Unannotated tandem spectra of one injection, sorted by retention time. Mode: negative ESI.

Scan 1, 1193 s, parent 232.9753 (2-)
very strong (>50%): [59.013]
medium (4-15%): [188.986; 203.124]
weak (<4%): [146.102]

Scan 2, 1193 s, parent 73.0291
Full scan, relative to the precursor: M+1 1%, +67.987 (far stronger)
very strong (>50%): [73.029]
weak (<4%): [72.993]

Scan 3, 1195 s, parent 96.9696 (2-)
very strong (>50%): [78.959]
strong (15-50%): [96.970]

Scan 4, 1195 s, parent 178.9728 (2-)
very strong (>50%): [96.970]
strong (15-50%): [78.959]

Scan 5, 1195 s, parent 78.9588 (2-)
very strong (>50%): [78.959]

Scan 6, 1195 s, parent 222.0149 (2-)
very strong (>50%): [78.959; 140.012]
weak (<4%): [59.013]

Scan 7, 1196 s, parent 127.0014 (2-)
very strong (>50%): [59.013]
medium (4-15%): [83.050]
weak (<4%): [85.029]

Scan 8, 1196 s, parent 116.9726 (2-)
very strong (>50%): [59.013; 73.029]
medium (4-15%): [116.973]
weak (<4%): [53.414; 54.998; 57.269; 60.697; 66.431; 87.711; 99.884; 101.386; 107.731; 128.311; 130.538; 131.312]

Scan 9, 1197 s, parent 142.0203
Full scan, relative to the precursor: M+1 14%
very strong (>50%): [59.013; 60.017]

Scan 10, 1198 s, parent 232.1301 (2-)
very strong (>50%): [59.013; 145.098; 202.120]
strong (15-50%): [158.130; 232.130]
medium (4-15%): [73.040; 78.959; 187.989]
weak (<4%): [120.981]

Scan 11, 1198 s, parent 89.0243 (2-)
very strong (>50%): [89.024]
medium (4-15%): [59.013]
weak (<4%): [51.573; 56.258; 60.091; 61.486; 63.182; 64.226; 65.012; 71.013; 76.335; 78.631; 84.292; 86.295; 86.947; 91.633; 103.913]

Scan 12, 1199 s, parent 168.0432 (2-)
very strong (>50%): [78.959]
medium (4-15%): [168.043]

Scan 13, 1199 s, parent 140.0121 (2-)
very strong (>50%): [78.959]
medium (4-15%): [59.013; 140.012]

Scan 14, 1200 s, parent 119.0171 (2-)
very strong (>50%): [119.017]
strong (15-50%): [76.970]
medium (4-15%): [94.981; 101.006]
weak (<4%): [59.013; 60.975; 73.029; 117.001; 137.028]

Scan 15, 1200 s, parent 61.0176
very strong (>50%): [61.018]

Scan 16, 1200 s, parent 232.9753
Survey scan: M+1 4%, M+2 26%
very strong (>50%): [59.013]
medium (4-15%): [188.986]
weak (<4%): [146.102; 203.123]

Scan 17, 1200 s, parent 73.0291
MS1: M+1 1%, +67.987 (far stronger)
very strong (>50%): [73.029]
weak (<4%): [50.917; 57.000]

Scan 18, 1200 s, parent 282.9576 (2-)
very strong (>50%): [78.959; 200.955]
strong (15-50%): [59.013]
weak (<4%): [141.017]

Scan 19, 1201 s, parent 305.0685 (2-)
very strong (>50%): [59.013; 141.017]
medium (4-15%): [128.035]
weak (<4%): [143.046]

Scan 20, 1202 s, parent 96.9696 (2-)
very strong (>50%): [78.959]
strong (15-50%): [96.970]

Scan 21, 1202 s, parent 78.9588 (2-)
very strong (>50%): [78.959]

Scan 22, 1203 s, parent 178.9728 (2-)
very strong (>50%): [96.970]
strong (15-50%): [78.959]
weak (<4%): [91.633]

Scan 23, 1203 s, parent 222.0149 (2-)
very strong (>50%): [78.959; 140.012]
weak (<4%): [154.062]

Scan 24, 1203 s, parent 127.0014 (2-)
very strong (>50%): [59.013]
strong (15-50%): [83.050]
weak (<4%): [53.849; 55.317; 65.088; 78.292; 80.116; 85.029; 97.548; 114.848; 140.248]

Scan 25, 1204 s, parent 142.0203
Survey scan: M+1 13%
very strong (>50%): [59.013; 60.017]
weak (<4%): [80.963]

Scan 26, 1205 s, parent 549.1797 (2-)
very strong (>50%): [87.009; 113.024; 290.088; 655.222]
strong (15-50%): [85.029; 95.014; 99.009; 100.040; 101.024; 715.244]
medium (4-15%): [83.014; 89.024; 119.035; 126.056; 142.051; 154.051; 161.046; 170.046; 221.067; 306.120; 357.118; 470.152; 572.184; 656.224; 817.279; 835.286]
weak (<4%): [138.056; 291.092]

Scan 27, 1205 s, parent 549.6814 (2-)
very strong (>50%): [87.009; 113.024; 290.088]
strong (15-50%): [85.029; 99.009; 100.040; 101.024; 655.222; 656.226]
medium (4-15%): [83.014; 89.024; 95.014; 114.028; 119.035; 126.056; 142.051; 154.051; 161.046; 168.067; 170.046; 221.067; 291.092; 306.120; 470.152; 572.185; 715.244; 716.248; 835.288]

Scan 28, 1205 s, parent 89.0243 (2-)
very strong (>50%): [89.024]
weak (<4%): [50.169; 51.032; 53.443; 57.864; 59.013; 63.519; 65.668; 71.013; 75.657; 76.969; 79.951; 87.009; 91.632; 91.635]

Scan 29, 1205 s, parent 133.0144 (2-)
very strong (>50%): [115.004]
strong (15-50%): [71.013; 133.014]
medium (4-15%): [72.993; 89.024]

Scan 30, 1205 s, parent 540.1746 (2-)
very strong (>50%): [87.009; 113.025; 290.088]
strong (15-50%): [85.029; 95.014; 99.009; 655.222]
medium (4-15%): [83.014; 89.024; 100.040; 101.024; 126.056; 137.025; 142.051; 168.067; 170.046; 306.120; 656.226; 715.245]
weak (<4%): [93.035; 109.030; 114.028; 119.035; 154.051; 161.046; 291.091; 572.186; 835.286]

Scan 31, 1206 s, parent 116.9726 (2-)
very strong (>50%): [73.029]
strong (15-50%): [59.013]
medium (4-15%): [99.009; 99.926]
weak (<4%): [71.050]

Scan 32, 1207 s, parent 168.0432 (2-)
very strong (>50%): [78.959]
medium (4-15%): [168.043]

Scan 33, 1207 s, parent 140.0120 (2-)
very strong (>50%): [78.959]
medium (4-15%): [140.012]
weak (<4%): [59.013]

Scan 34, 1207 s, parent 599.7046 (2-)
very strong (>50%): [113.024; 290.088; 655.222]
strong (15-50%): [85.029; 87.009; 95.014; 100.041; 470.153; 572.185; 715.244; 835.288]
medium (4-15%): [83.014; 89.024; 99.009; 101.024; 126.056; 142.051; 154.051; 221.067; 357.117; 656.227; 817.276]
weak (<4%): [119.035; 161.046; 306.120; 655.278; 673.231; 716.244]

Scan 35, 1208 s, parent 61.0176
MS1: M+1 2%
very strong (>50%): [61.018]

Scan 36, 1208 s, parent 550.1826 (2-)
very strong (>50%): [87.009; 113.024; 290.088]
strong (15-50%): [85.029; 95.014; 99.009; 100.040; 101.024; 291.092; 655.223; 656.225]
medium (4-15%): [83.014; 89.024; 91.633; 114.028; 119.035; 126.056; 142.051; 161.046; 292.094; 306.119; 470.151; 471.155; 573.187; 657.229; 715.244; 716.248; 717.250]

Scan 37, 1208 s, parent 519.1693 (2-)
very strong (>50%): [85.029; 87.009; 100.040; 290.088]
strong (15-50%): [101.024; 113.025; 221.067; 470.151; 554.173; 572.184; 655.222; 715.245]
medium (4-15%): [73.029; 83.014; 95.014; 97.030; 119.035; 126.056; 138.056; 142.051; 154.051; 161.046; 168.067; 170.046; 291.092; 306.120; 357.117; 410.132]

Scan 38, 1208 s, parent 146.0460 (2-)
very strong (>50%): [102.056; 128.035; 146.046]

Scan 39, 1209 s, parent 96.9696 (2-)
very strong (>50%): [78.959]
strong (15-50%): [96.970]

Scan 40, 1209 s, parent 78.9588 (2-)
very strong (>50%): [78.959]

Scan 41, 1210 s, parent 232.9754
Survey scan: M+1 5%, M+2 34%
very strong (>50%): [59.013]
medium (4-15%): [188.986]
weak (<4%): [214.914]

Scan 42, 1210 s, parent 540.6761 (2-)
very strong (>50%): [113.025; 290.088]
strong (15-50%): [85.029; 87.009; 95.014; 99.009; 655.222; 656.226]
medium (4-15%): [83.014; 89.024; 100.040; 101.024; 109.030; 114.028; 119.035; 126.056; 142.051; 168.067; 170.046; 291.092; 306.120; 715.245; 716.247]
weak (<4%): [127.040; 137.024; 138.056; 161.046; 470.151]

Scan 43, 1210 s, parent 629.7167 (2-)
very strong (>50%): [113.025; 290.088; 655.222]
strong (15-50%): [87.009; 99.009; 100.040; 715.245; 817.276; 835.287]
medium (4-15%): [95.014; 101.024; 142.051; 154.051; 221.067; 357.117; 470.152; 572.184; 656.227; 673.230; 716.247]
weak (<4%): [126.056; 137.024; 161.045; 179.057; 291.093; 306.119; 836.291; 1039.353]

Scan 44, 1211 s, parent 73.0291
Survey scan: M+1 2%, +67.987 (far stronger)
very strong (>50%): [73.029]
weak (<4%): [61.009; 64.030]

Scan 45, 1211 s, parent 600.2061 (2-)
very strong (>50%): [113.025; 290.088; 655.222]
strong (15-50%): [85.029; 87.009; 95.014; 99.009; 100.040; 291.092; 656.225; 715.244]
medium (4-15%): [101.024; 126.056; 142.051; 161.046; 170.046; 306.120; 327.106; 470.152; 572.184; 573.186; 716.247; 817.279; 836.292]
weak (<4%): [83.014; 89.024; 114.028; 357.117]

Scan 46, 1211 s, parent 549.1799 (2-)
very strong (>50%): [113.025; 290.088; 655.222]
strong (15-50%): [85.029; 87.009; 95.014; 99.009; 100.040; 101.024; 715.245]
medium (4-15%): [83.014; 89.024; 97.030; 109.030; 126.056; 137.025; 142.051; 154.051; 161.046; 221.067; 291.092; 306.119; 357.117; 470.152; 572.184; 656.225; 817.277; 835.285]

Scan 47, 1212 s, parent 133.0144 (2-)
very strong (>50%): [115.004]
strong (15-50%): [71.013; 133.014]
medium (4-15%): [72.993; 89.024]

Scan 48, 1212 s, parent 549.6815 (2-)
very strong (>50%): [87.009; 113.025; 290.088]
strong (15-50%): [85.029; 95.014; 99.009; 100.040; 101.024; 291.092; 655.222; 656.225]
medium (4-15%): [83.014; 89.024; 114.028; 119.035; 126.056; 142.051; 161.046; 170.046; 221.067; 306.120; 357.117; 470.152; 572.185; 657.227; 715.244; 716.247; 835.288]

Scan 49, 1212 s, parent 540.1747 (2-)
very strong (>50%): [113.025; 290.088]
strong (15-50%): [85.029; 87.009; 95.014; 99.009; 655.222]
medium (4-15%): [83.014; 100.041; 101.024; 109.030; 119.035; 126.056; 137.025; 142.051; 154.051; 161.046; 168.067; 306.120; 470.152; 656.227; 715.245]
weak (<4%): [89.024; 138.056; 170.046; 572.185; 835.285]

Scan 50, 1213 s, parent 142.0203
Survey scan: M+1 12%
very strong (>50%): [59.013; 60.017]
medium (4-15%): [80.963]
weak (<4%): [142.020]

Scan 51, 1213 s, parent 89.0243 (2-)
very strong (>50%): [89.024]
medium (4-15%): [59.013; 71.013]
weak (<4%): [53.258; 60.993; 62.379; 62.382; 62.583; 63.799; 63.812; 64.933; 66.752; 87.009; 91.632; 92.192; 106.761]

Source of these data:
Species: Mus musculus
Instrument: Thermo Exactive Plus Orbitrap
Study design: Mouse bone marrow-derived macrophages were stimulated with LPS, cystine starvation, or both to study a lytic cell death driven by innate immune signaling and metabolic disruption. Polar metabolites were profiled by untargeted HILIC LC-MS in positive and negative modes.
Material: bone marrow-derived macrophages
Treatment: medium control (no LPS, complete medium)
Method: HILIC, negative mode
Time: 9 h
Genotype: wild type
Study: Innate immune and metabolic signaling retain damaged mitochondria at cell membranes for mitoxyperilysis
